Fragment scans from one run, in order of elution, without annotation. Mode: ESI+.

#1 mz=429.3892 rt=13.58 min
<pre>
137.0972 64
149.0958 168
163.1107 203
165.0905 1000
166.0950 83
175.1119 90
177.0900 271
187.1141 49
191.1042 163
201.1299 66
203.1380 49
205.1205 187
219.1388 127
247.1700 56
</pre>

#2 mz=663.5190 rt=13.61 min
<pre>
119.0838 195
334.2410 289
403.2570 274
421.2632 1000
422.2815 330
494.5016 203
495.2580 315
558.0114 236
576.4608 916
577.4707 434
601.4851 287
646.4884 231
</pre>

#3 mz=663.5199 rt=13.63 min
<pre>
128.0288 325
334.2336 159
421.2667 1000
422.2557 120
422.2822 151
435.2816 545
494.5004 190
495.2610 239
536.3058 115
558.4412 171
576.4569 948
577.4667 256
645.4805 374
646.4868 169
</pre>

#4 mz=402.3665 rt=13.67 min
<pre>
109.0641 75
115.9633 76
133.9762 78
136.0507 369
137.0580 1000
138.0666 363
139.0701 107
149.0903 163
150.0680 133
163.0745 139
177.0892 841
178.0944 136
191.1097 153
400.3608 93
</pre>

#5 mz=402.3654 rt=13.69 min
<pre>
108.0562 45
109.0648 50
136.0517 278
137.0593 1000
138.0663 440
149.0589 68
149.0952 47
150.0665 105
163.0750 121
177.0906 925
178.0937 86
191.1076 83
</pre>

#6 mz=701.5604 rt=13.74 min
<pre>
121.1021 135
135.1107 98
137.1295 101
256.2660 162
266.2827 142
284.2949 267
313.2704 190
401.2645 1000
402.2670 287
417.2604 131
522.5217 266
573.4910 277
574.4894 151
575.5034 128
</pre>

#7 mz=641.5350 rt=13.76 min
<pre>
106.0482 177
145.0607 580
163.0712 145
219.2095 68
237.2208 1000
238.2234 177
266.2473 509
267.2532 91
294.2422 510
295.2444 72
312.2527 244
313.2572 74
381.2741 248
399.2868 140
</pre>

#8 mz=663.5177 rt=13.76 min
<pre>
128.0310 198
334.2326 171
403.2603 65
404.2584 61
421.2679 1000
422.2703 244
435.2782 100
551.3244 71
558.4435 108
576.4572 718
577.4636 257
578.4645 62
645.4796 291
646.4861 137
</pre>

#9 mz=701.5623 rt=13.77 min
<pre>
125.0214 44
323.2527 44
401.2689 1000
402.2729 296
403.2794 44
573.4995 56
599.4982 50
</pre>

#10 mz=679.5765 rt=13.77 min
<pre>
95.0492 141
95.0855 76
109.1020 105
113.0605 373
145.1015 76
147.1175 84
199.1492 98
205.1579 89
213.1627 98
219.2137 162
223.1700 79
301.2514 1000
302.2537 223
319.2655 281
</pre>

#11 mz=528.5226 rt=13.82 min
<pre>
95.0845 144
164.0831 126
165.0904 479
226.2559 219
238.2538 667
239.2564 308
256.2640 1000
257.2687 144
265.1051 165
272.2622 150
430.3824 453
492.4787 187
510.4860 596
511.4959 344
</pre>

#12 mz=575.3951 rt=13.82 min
<pre>
81.0682 55
95.0834 56
109.1026 71
161.1339 81
209.0549 602
461.3370 55
475.3518 1000
476.3587 324
493.3696 136
</pre>

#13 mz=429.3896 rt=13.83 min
<pre>
137.0609 87
149.0945 121
151.0757 120
163.1096 120
165.0560 96
165.0909 1000
166.0933 91
167.0702 240
177.0919 197
187.1109 83
191.1062 176
205.1223 195
207.1011 79
219.1360 77
</pre>

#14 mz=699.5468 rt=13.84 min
<pre>
125.0186 56
159.1145 43
239.2366 47
261.2178 60
321.2408 555
322.2418 78
401.2664 1000
402.2754 219
573.4924 128
574.4938 76
597.4675 45
597.5026 48
639.4868 66
697.4973 72
</pre>

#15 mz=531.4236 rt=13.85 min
<pre>
109.1027 103
164.0831 170
165.0891 1000
166.0961 155
205.1214 185
238.2535 335
239.2636 158
256.2661 214
260.2401 227
265.1090 327
430.3796 517
431.3825 195
510.4948 140
511.4810 119
</pre>

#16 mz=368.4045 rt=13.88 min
<pre>
130.1231 210
130.1581 808
138.1326 143
149.1243 153
200.2012 156
212.9896 156
256.2643 467
281.1284 177
312.3253 1000
313.3330 333
</pre>

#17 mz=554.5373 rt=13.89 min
<pre>
165.0890 55
233.2281 56
252.2687 323
253.2710 77
264.2694 1000
265.2721 141
282.2793 186
</pre>

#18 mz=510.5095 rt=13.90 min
<pre>
95.0850 70
107.0826 62
236.2395 269
237.2405 52
238.2545 49
242.2484 60
250.2513 434
251.2557 50
252.2648 151
256.2635 111
264.2681 1000
265.2719 207
282.2803 142
283.2716 59
</pre>

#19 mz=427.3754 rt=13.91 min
<pre>
95.0872 73
137.0948 136
149.0939 114
163.1120 93
164.0834 81
165.0913 1000
166.0943 103
173.0987 61
177.0903 152
187.1094 52
189.1237 46
191.1068 198
205.1221 143
219.1359 101
</pre>

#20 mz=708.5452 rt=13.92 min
<pre>
134.9819 574
165.1273 164
237.2155 141
263.2376 142
309.2599 264
337.2679 237
355.2621 186
453.2362 163
575.5026 435
576.5099 180
595.4667 180
597.4852 730
598.4925 287
599.4958 1000
</pre>

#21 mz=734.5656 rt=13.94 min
<pre>
95.0862 118
109.1041 120
123.1191 169
134.9805 721
147.1199 110
175.1324 124
452.2645 125
453.2349 173
454.2468 111
599.5058 252
600.5152 219
621.4860 1000
622.4958 374
731.4624 122
</pre>

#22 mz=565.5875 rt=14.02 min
<pre>
281.2965 119
282.2790 1000
283.2828 171
284.2945 44
299.3067 105
301.3086 48
309.3273 125
310.3111 690
311.3117 244
327.3354 107
328.3365 49
</pre>

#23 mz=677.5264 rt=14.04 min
<pre>
128.0288 310
301.2417 248
369.0081 202
401.2688 501
417.2619 253
435.2829 1000
436.2952 199
590.4698 956
591.4788 465
659.4977 372
</pre>

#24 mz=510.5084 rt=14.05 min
<pre>
196.2030 74
208.2065 673
209.2104 99
224.2366 146
226.2190 92
236.2377 1000
237.2366 150
252.2648 94
254.2499 124
256.2676 41
264.2675 536
265.2732 152
282.2813 67
283.2568 57
</pre>

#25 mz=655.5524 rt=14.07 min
<pre>
106.0476 193
145.0598 765
163.0716 225
233.2259 346
251.2377 445
280.2640 939
281.2638 170
298.2762 152
308.2578 1000
309.2604 188
326.2700 245
330.2657 127
395.2910 370
413.3004 210
</pre>

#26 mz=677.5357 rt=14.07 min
<pre>
128.0301 190
348.2492 98
417.2687 120
435.2818 1000
436.2865 241
437.2939 60
545.4732 52
572.4564 85
590.4771 913
591.4815 267
592.5001 70
615.4972 90
659.5005 339
660.4969 92
</pre>

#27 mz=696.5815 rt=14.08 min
<pre>
121.0993 127
133.0997 111
201.1607 227
202.1695 103
215.1790 130
243.1800 109
266.1847 100
321.2519 114
322.2616 93
339.2675 510
414.2997 1000
415.2557 111
415.2993 248
573.4906 221
</pre>

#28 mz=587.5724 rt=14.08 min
<pre>
346.2695 77
364.2538 100
475.9862 98
558.0165 1000
559.0219 151
586.0447 295
</pre>

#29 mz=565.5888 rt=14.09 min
<pre>
281.2962 114
282.2791 1000
283.2828 194
299.3020 162
309.3253 154
310.3097 863
311.3132 186
327.3359 152
</pre>

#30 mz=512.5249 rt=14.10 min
<pre>
208.2001 131
236.2387 92
241.2763 63
242.2505 492
252.2703 650
264.2632 60
270.2810 1000
271.2838 234
283.2621 69
288.2826 128
476.4895 71
494.3994 60
494.4988 712
495.4958 211
</pre>

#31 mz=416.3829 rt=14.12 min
<pre>
119.0857 60
123.0795 46
150.0645 151
151.0730 1000
152.0796 179
177.0880 48
191.1050 251
192.1121 42
</pre>

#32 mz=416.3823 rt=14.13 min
<pre>
150.0672 210
151.0746 1000
152.0802 150
177.0902 51
191.1061 262
192.1111 45
205.1224 40
</pre>

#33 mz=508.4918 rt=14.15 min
<pre>
224.2372 175
225.2399 51
236.2371 1000
237.2397 131
238.2494 88
242.2458 46
254.2471 104
270.2762 86
494.4893 49
</pre>

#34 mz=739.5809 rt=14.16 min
<pre>
165.0877 98
187.1520 96
188.1030 78
233.1793 83
385.3388 83
461.2853 1000
462.2883 192
463.3078 88
637.5148 207
638.5327 75
679.5159 88
</pre>

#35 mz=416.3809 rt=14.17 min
<pre>
150.0674 190
151.0750 1000
152.0802 145
177.0909 62
191.1068 225
</pre>

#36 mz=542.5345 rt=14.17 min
<pre>
240.2659 141
252.2701 1000
253.2721 101
254.2507 80
256.2670 121
270.2791 955
271.2800 142
272.2592 232
311.2972 142
506.4966 113
524.5049 715
525.5079 254
526.5129 99
540.5339 95
</pre>

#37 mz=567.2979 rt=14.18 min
<pre>
224.2365 59
236.2373 130
237.2420 41
281.2966 189
282.2812 971
283.2830 234
299.3054 166
309.3267 159
310.3115 1000
311.3132 240
327.3370 164
438.3492 190
439.3492 64
</pre>

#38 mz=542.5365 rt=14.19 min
<pre>
95.0831 58
109.0995 46
240.2689 152
252.2691 862
253.2718 192
270.2800 1000
271.2832 156
272.2589 253
288.2901 42
506.4945 105
507.4986 54
524.5031 732
525.5070 302
526.5100 54
</pre>

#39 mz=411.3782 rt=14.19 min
<pre>
95.0842 102
97.0634 520
97.1037 75
109.0641 1000
123.0809 149
147.1172 139
151.0722 81
171.1170 131
173.1343 97
177.1231 98
187.1445 85
188.1506 76
215.1469 88
229.1566 87
</pre>

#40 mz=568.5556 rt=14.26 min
<pre>
252.2706 172
253.2787 67
264.2683 1000
265.2719 209
281.2923 84
282.2795 784
283.2838 270
299.2964 66
309.3296 80
310.3100 634
311.3123 160
327.3417 68
</pre>

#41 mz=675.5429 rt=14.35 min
<pre>
125.0212 58
157.9360 51
295.2655 63
321.2379 245
322.2487 101
377.2193 56
377.2678 1000
378.2711 242
379.2737 68
401.2646 82
403.2834 58
590.4786 122
672.5333 228
673.5247 48
</pre>

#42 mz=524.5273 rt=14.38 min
<pre>
252.2663 145
264.2681 1000
265.2724 198
282.2778 177
</pre>

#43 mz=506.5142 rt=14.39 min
<pre>
252.2692 150
264.2678 1000
265.2750 237
282.2764 133
283.2850 50
</pre>

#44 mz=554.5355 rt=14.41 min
<pre>
252.2686 336
253.2730 51
264.2685 1000
265.2749 219
282.2859 191
</pre>

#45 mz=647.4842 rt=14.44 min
<pre>
147.1165 781
189.1487 209
235.0545 339
291.1122 622
311.1125 224
347.1793 1000
348.1924 416
403.2220 202
403.2492 375
405.2796 204
441.2801 579
442.2931 399
479.2602 214
645.5135 363
</pre>

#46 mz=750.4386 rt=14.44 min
<pre>
709.3815 1000
710.3138 42
710.3807 405
711.3796 516
712.3726 104
</pre>

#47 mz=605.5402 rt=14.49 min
<pre>
123.1138 72
320.2372 100
321.2397 121
323.2547 1000
324.2643 146
602.4709 172
603.4591 75
</pre>

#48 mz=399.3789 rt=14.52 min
<pre>
97.0636 439
109.0635 1000
109.1011 93
110.0673 171
115.9653 103
123.0809 164
161.1296 83
163.1454 100
173.1323 127
175.1467 94
185.1352 89
213.1647 86
241.1964 86
255.2176 81
</pre>

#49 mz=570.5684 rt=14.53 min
<pre>
254.2847 124
266.2829 646
267.2841 89
268.2599 134
284.2950 879
285.3002 276
298.3097 73
302.3040 95
310.2730 99
326.3041 122
534.5281 307
535.5196 162
552.5319 1000
553.5459 312
</pre>

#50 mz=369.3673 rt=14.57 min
<pre>
93.0689 129
105.0683 121
107.0854 186
109.0996 187
123.1162 118
133.1016 201
135.1161 171
147.1172 1000
149.1315 226
159.1183 219
161.1337 435
175.1460 186
187.1499 158
215.1801 255
</pre>

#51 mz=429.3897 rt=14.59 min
<pre>
136.0877 51
149.0961 105
163.1122 81
164.0845 105
165.0906 1000
166.0927 67
173.1304 49
175.1145 41
177.0904 177
191.1062 170
201.1241 46
205.1226 164
219.1382 67
</pre>

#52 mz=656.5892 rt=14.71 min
<pre>
231.1396 101
247.2761 129
264.2710 164
275.2776 113
282.2774 1000
283.2796 326
305.2781 108
375.2528 233
376.2539 187
401.2656 489
402.2720 106
654.5486 205
</pre>

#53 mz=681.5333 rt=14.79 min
<pre>
401.2675 1000
402.2698 217
</pre>

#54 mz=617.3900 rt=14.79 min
<pre>
125.0533 292
163.1133 541
193.1970 315
219.1762 719
290.9292 415
292.9210 326
351.1324 374
393.9712 367
457.9792 352
477.9942 1000
540.0088 511
558.0233 430
615.5326 389
</pre>

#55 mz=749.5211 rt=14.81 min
<pre>
99.0809 50
125.0202 75
255.1549 50
401.2681 583
402.2728 130
435.1935 52
681.5040 1000
682.5057 274
683.5043 70
709.3818 128
710.3964 137
</pre>

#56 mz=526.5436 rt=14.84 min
<pre>
109.0988 77
242.2473 772
243.2538 97
252.2686 158
254.2850 92
256.2580 163
266.2837 518
267.2892 109
270.2785 201
284.2945 1000
285.2929 171
490.5009 120
508.5089 965
509.5103 300
</pre>

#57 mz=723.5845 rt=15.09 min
<pre>
148.9972 171
179.0674 83
323.1469 68
361.2779 209
445.2915 1000
446.2913 275
575.5223 62
595.4836 63
596.4854 109
597.4767 105
685.4723 66
721.4817 130
</pre>

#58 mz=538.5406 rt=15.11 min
<pre>
236.2380 150
252.2675 120
256.2640 152
264.2690 1000
265.2711 238
268.2529 48
270.2789 41
282.2821 106
283.2599 63
284.2974 61
288.2868 46
311.2961 84
520.5042 41
</pre>

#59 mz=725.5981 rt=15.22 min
<pre>
148.9943 648
363.2768 640
364.2875 984
599.4965 1000
621.4268 736
685.4249 800
686.4296 920
723.5066 712
723.5464 1000
</pre>

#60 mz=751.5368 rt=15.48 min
<pre>
401.1791 53
401.2681 617
402.2701 326
403.2821 198
404.2782 91
683.4629 119
683.5206 1000
684.4406 66
684.5272 585
685.5350 155
709.3833 231
711.3919 51
</pre>

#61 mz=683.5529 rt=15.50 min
<pre>
125.0219 54
401.2674 1000
402.2699 293
403.2756 59
</pre>

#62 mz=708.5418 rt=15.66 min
<pre>
134.9812 321
439.2028 212
495.2672 864
496.2646 260
551.3268 1000
552.3346 392
553.3386 80
573.4781 65
595.4696 142
597.4814 127
607.3913 714
608.3896 330
663.4523 533
664.4553 162
</pre>

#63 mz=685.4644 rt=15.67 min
<pre>
684.5431 5
685.4359 1000
</pre>

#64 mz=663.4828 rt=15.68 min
<pre>
383.1396 153
384.1481 44
439.2024 420
440.2075 142
441.2092 52
495.2633 1000
496.2699 308
551.2660 57
551.3282 612
552.3330 189
553.3373 49
607.3442 52
607.3854 184
608.4016 74
</pre>

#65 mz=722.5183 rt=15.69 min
<pre>
439.2106 48
495.2668 162
496.2662 75
551.3202 158
552.3319 66
607.3879 125
608.3892 54
663.4521 78
685.3200 56
685.4344 1000
686.4271 41
</pre>

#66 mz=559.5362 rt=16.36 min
<pre>
156.9861 1000
</pre>

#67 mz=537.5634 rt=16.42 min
<pre>
256.2651 74
281.2971 286
282.2782 1000
283.2835 263
284.2999 76
299.3019 207
300.3065 52
311.2931 60
354.8307 44
</pre>

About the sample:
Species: Homo sapiens and Solanum lycopersicum mixture
Acquired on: maXis
Study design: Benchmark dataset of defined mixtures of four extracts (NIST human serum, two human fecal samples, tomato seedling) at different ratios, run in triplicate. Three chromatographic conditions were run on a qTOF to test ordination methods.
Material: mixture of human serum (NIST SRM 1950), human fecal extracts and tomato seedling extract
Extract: 70/30 methanol/water, SPE Oasis HLB
Serum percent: 0
Study: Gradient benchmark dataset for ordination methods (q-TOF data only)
